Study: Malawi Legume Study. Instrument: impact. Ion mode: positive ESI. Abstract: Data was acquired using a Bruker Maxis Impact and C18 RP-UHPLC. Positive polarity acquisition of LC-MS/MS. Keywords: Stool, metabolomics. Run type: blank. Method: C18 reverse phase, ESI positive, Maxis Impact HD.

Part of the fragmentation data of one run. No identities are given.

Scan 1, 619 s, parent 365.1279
90.9771 | 83; 135.1092 | 10; 140.9753 | 9; 158.9616 | 90; 163.0007 | 11; 170.0281 | 8; 185.0540 | 7; 195.9752 | 10; 226.9102 | 12; 226.9512 | 100; 227.9504 | 9; 231.0866 | 8; 235.1380 | 8; 237.1054 | 9; 243.0994 | 36; 250.1281 | 11; 253.1419 | 10; 280.0754 | 10; 317.1312 | 9; 322.1300 | 8; 363.1810 | 18; 363.2315 | 8

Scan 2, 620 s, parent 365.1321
87.9772 | 1; 90.9763 | 8; 107.0485 | 2; 126.0227 | 1; 132.9832 | 1; 158.9637 | 13; 163.0000 | 5; 168.0793 | 2; 177.0897 | 1; 179.2155 | 2; 181.0762 | 2; 226.9524 | 16; 227.9573 | 1; 228.9579 | 3; 295.8992 | 2; 298.9186 | 1; 299.0412 | 2; 362.4073 | 2; 363.1804 | 2; 363.2099 | 5; 363.2516 | 2; 365.1360 | 100

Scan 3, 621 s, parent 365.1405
90.9756 | 90; 105.0047 | 14; 147.0132 | 10; 158.9628 | 100; 162.1031 | 7; 163.0007 | 7; 191.0133 | 7; 191.0653 | 8; 226.9501 | 91; 228.9517 | 13; 233.0136 | 8; 243.1026 | 16; 252.8758 | 7; 265.1543 | 13; 282.8151 | 7; 300.0411 | 10; 307.1432 | 7; 309.1321 | 14; 320.6762 | 7; 322.3105 | 9; 333.8798 | 10; 363.1817 | 23

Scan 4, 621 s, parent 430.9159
90.9754 | 35; 97.0664 | 5; 145.9356 | 4; 157.9940 | 5; 158.9614 | 25; 161.0172 | 4; 195.9737 | 4; 216.1195 | 5; 216.9197 | 5; 226.9503 | 100; 227.9487 | 4; 235.9673 | 5; 263.1662 | 6; 294.8855 | 4; 298.9626 | 4; 315.1270 | 4; 365.0979 | 4; 366.1454 | 5; 428.3102 | 14; 429.1283 | 4; 429.2287 | 8; 429.2819 | 31

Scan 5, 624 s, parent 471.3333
105.0056 | 10; 129.9876 | 5; 152.9474 | 8; 161.7974 | 6; 170.0240 | 8; 172.9799 | 6; 175.0275 | 6; 189.0473 | 7; 191.0151 | 9; 227.2448 | 7; 233.0013 | 9; 290.9713 | 7; 325.9955 | 9; 327.0352 | 6; 337.1051 | 10; 338.1099 | 7; 346.1737 | 9; 403.1904 | 8; 466.0159 | 6; 468.9759 | 6; 469.2773 | 6; 471.3308 | 100

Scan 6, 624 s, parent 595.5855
89.0572 | 12; 90.9745 | 12; 133.0892 | 11; 195.9742 | 58; 213.9833 | 23; 226.9504 | 47; 235.9607 | 29; 282.2747 | 12; 306.0106 | 12; 331.9489 | 22; 368.9501 | 67; 386.9546 | 19; 398.2370 | 11; 399.9350 | 12; 436.9433 | 24; 447.0656 | 12; 504.9283 | 100; 505.9266 | 11; 537.5335 | 17; 593.3036 | 16; 593.5789 | 12; 595.5939 | 15

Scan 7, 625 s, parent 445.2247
102.0775 | 9; 104.9904 | 10; 107.9691 | 9; 158.9629 | 10; 168.9985 | 9; 172.0342 | 12; 179.0669 | 11; 184.9960 | 9; 226.9568 | 17; 233.0256 | 16; 238.9542 | 10; 242.9355 | 9; 249.1428 | 12; 290.8265 | 9; 303.9600 | 10; 331.9500 | 18; 341.1919 | 10; 343.1480 | 10; 389.1711 | 9; 399.2419 | 22; 443.2280 | 15; 443.3339 | 100

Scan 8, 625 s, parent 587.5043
101.0675 | 16; 217.0269 | 9; 217.9547 | 16; 253.9405 | 9; 254.2207 | 9; 258.9702 | 11; 263.9632 | 9; 282.9513 | 9; 329.1577 | 10; 337.0978 | 15; 351.1493 | 9; 368.9473 | 37; 414.2493 | 9; 426.9055 | 14; 444.9365 | 10; 451.0129 | 9; 451.1656 | 11; 543.3364 | 10; 567.2586 | 12; 583.8625 | 12; 585.5324 | 9; 587.5104 | 100

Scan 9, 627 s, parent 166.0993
83.0602 | 4; 124.0015 | 2; 124.0573 | 3; 124.0869 | 78; 125.0725 | 4; 137.1104 | 2; 148.0864 | 6; 151.0161 | 4; 166.0967 | 100

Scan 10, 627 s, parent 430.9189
82.9415 | 4; 90.9762 | 32; 101.0688 | 9; 142.0916 | 5; 158.9624 | 27; 160.9728 | 4; 164.0962 | 5; 226.9063 | 6; 226.9502 | 100; 227.9469 | 4; 238.1533 | 4; 293.0160 | 4; 295.8981 | 4; 301.1423 | 5; 362.9328 | 6; 365.1394 | 5; 428.1978 | 5; 428.3062 | 17; 429.1592 | 4; 429.2429 | 12; 429.2827 | 30; 429.3158 | 13

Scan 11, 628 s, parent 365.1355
90.9764 | 18; 118.0217 | 1; 123.0381 | 1; 158.9659 | 9; 162.9953 | 1; 181.0838 | 2; 184.8954 | 2; 226.9034 | 1; 226.9530 | 19; 228.0759 | 1; 229.0793 | 2; 237.1051 | 1; 243.0904 | 1; 247.2990 | 2; 264.1421 | 3; 295.1348 | 2; 313.7811 | 2; 322.1724 | 1; 361.0207 | 1; 363.1419 | 2; 363.2231 | 4; 365.1362 | 100

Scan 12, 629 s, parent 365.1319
90.9763 | 16; 156.1365 | 2; 158.9645 | 10; 163.0033 | 2; 170.0314 | 3; 181.0823 | 1; 195.9663 | 2; 212.0508 | 1; 217.0431 | 1; 226.9501 | 20; 243.0987 | 2; 265.1510 | 2; 275.1547 | 1; 289.9534 | 2; 298.9713 | 2; 299.1347 | 2; 307.1073 | 1; 312.3326 | 2; 348.0582 | 1; 363.1740 | 5; 363.2233 | 2; 365.1345 | 100

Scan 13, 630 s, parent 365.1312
80.9462 | 6; 90.9775 | 78; 95.0849 | 6; 135.0045 | 9; 158.9237 | 6; 158.9652 | 49; 163.0006 | 8; 175.8156 | 12; 181.0827 | 7; 193.0880 | 8; 226.9521 | 100; 227.9510 | 25; 228.9576 | 9; 243.1052 | 8; 249.1093 | 7; 250.9938 | 7; 289.0033 | 7; 295.0727 | 7; 303.1932 | 7; 306.2767 | 7; 329.1146 | 6; 363.2224 | 12

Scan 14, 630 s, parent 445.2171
123.0409 | 5; 152.9610 | 6; 170.0308 | 6; 195.1042 | 6; 197.0668 | 5; 206.1170 | 7; 219.1341 | 5; 231.0580 | 7; 232.1009 | 7; 263.9593 | 5; 295.8965 | 5; 301.1083 | 6; 316.9659 | 8; 331.8558 | 6; 331.9411 | 22; 339.1581 | 6; 378.9976 | 6; 385.2673 | 8; 398.0960 | 8; 399.2257 | 9; 443.2205 | 19; 443.3348 | 100
